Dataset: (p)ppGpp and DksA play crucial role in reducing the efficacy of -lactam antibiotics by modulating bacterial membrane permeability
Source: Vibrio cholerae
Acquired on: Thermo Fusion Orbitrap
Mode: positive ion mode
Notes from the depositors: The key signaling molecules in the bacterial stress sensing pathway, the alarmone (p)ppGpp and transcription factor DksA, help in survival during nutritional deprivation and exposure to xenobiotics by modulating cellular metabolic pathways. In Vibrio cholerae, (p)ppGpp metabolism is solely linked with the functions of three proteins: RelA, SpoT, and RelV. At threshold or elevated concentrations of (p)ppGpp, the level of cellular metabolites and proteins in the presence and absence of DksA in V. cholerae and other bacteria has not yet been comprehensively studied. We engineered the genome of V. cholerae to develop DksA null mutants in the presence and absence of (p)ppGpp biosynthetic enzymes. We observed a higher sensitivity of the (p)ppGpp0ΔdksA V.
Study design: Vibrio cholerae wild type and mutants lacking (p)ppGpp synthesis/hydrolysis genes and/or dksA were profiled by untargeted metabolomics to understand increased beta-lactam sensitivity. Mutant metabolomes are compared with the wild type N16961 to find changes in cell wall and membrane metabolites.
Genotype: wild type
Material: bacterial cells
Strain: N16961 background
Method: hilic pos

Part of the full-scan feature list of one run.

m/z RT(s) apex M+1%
458.6288 1230 9.9e3 -
246.7896 1230 9.8e3 -
249.1962 1230 8.5e3 -
382.7049 1230 6.8e3 -
88.0217 1230 6.1e3 -
268.2384 1232 1.6e4 -
474.6030 1232 8.0e3 -
378.6813 1234 1.0e4 -
203.0811 1234 6.8e3 -
436.2543 1234 6.5e3 -
334.1122 1236 2.2e4 -
99.0554 1236 7.3e3 -
254.2227 1237 3.0e4 -
247.1805 1237 2.0e4 -
392.6579 1237 1.2e4 -
227.2118 1237 8.9e3 -
389.0950 1237 7.4e3 -
136.1050 1237 6.6e3 -
434.6419 1237 6.4e3 -
136.1122 1237 5.7e3 -
213.1961 1243 1.6e4 -
110.0714 1243 5.8e3 -
240.2070 1244 2.5e4 -
209.2012 1244 7.7e3 -
510.5798 1246 7.7e3 -
127.0867 1246 6.2e3 -
690.3800 1248 7.0e3 -
129.1387 1248 6.7e3 -
512.5772 1248 6.1e3 -
200.1839 1250 7.6e3 -
450.6101 1250 7.2e3 -
213.2074 1250 6.6e3 -
157.1700 1252 6.7e3 -
226.1914 1253 5.9e4 15
215.2231 1253 2.9e4 -
133.0860 1255 6.3e3 -
86.0966 1255 6.1e3 -
703.4222 1257 7.1e3 -
381.2174 1257 5.7e3 -
185.1649 1259 2.5e4 -
